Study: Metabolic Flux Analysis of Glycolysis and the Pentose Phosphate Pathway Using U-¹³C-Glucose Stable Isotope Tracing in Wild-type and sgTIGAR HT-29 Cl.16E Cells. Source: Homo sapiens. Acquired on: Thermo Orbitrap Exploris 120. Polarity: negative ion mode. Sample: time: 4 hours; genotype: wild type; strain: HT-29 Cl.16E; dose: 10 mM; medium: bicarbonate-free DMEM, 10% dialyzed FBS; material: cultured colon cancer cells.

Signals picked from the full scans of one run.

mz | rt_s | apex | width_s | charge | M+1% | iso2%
285.2435 | 26 | 5.6e5 | 3 | - | - | -
737.5164 | 26 | 4.0e5 | 5 | - | - | -
255.1967 | 26 | 3.5e5 | 3 | - | - | -
410.2346 | 26 | 3.1e5 | 4 | - | - | -
851.5996 | 26 | 2.0e5 | 2 | - | - | -
689.4952 | 26 | 2.0e5 | 4 | - | - | -
207.1972 | 26 | 1.9e5 | 1 | - | - | -
211.1703 | 26 | 8.3e5 | 2 | 1 | 26 | -
694.4661 | 26 | 2.5e5 | 3 | - | - | -
358.2420 | 26 | 2.3e5 | 2 | - | - | -
790.5979 | 26 | 2.1e5 | 4 | - | - | -
90.9550 | 26 | 1.7e5 | 1 | - | - | -
848.5828 | 26 | 1.7e5 | 5 | - | - | -
708.4459 | 27 | 9.1e5 | 5 | 1 | 45 | -
734.4603 | 27 | 6.8e5 | 5 | 1 | 38 | -
706.4300 | 27 | 5.8e5 | 3 | - | - | -
686.4766 | 27 | 5.0e5 | 5 | - | - | -
872.5632 | 27 | 4.0e5 | 6 | - | - | -
233.0832 | 27 | 2.4e5 | 2 | - | - | -
537.3643 | 27 | 2.3e5 | 4 | - | - | -
151.0764 | 27 | 1.8e5 | 1 | - | - | -
632.3932 | 27 | 1.8e5 | 4 | - | - | -
197.1547 | 27 | 1.2e6 | 4 | 1 | 17 | -
225.0720 | 27 | 8.3e5 | 1 | - | - | -
413.2091 | 27 | 4.8e5 | 4 | - | - | -
287.1428 | 27 | 1.8e5 | 3 | - | - | -
477.3433 | 27 | 1.8e5 | 3 | - | - | -
241.1809 | 27 | 3.4e5 | 3 | - | - | -
154.9474 | 27 | 2.8e5 | 6 | - | - | -
254.1398 | 27 | 1.9e5 | 6 | - | - | -
87.9521 | 27 | 1.9e5 | 3 | - | - | -
84.9906 | 28 | 3.5e5 | 2 | - | - | -
745.5150 | 28 | 1.9e5 | 5 | - | - | -
277.1445 | 28 | 9.2e5 | 2 | 1 | 19 | -
230.9969 | 28 | 7.8e5 | 2 | - | - | -
591.3417 | 28 | 2.0e5 | 4 | - | - | -
680.4142 | 28 | 3.0e5 | 5 | - | - | -
182.0095 | 28 | 2.7e5 | 1 | - | - | -
707.4334 | 28 | 2.0e5 | 5 | - | - | -
183.0047 | 28 | 1.0e6 | 1 | - | - | -
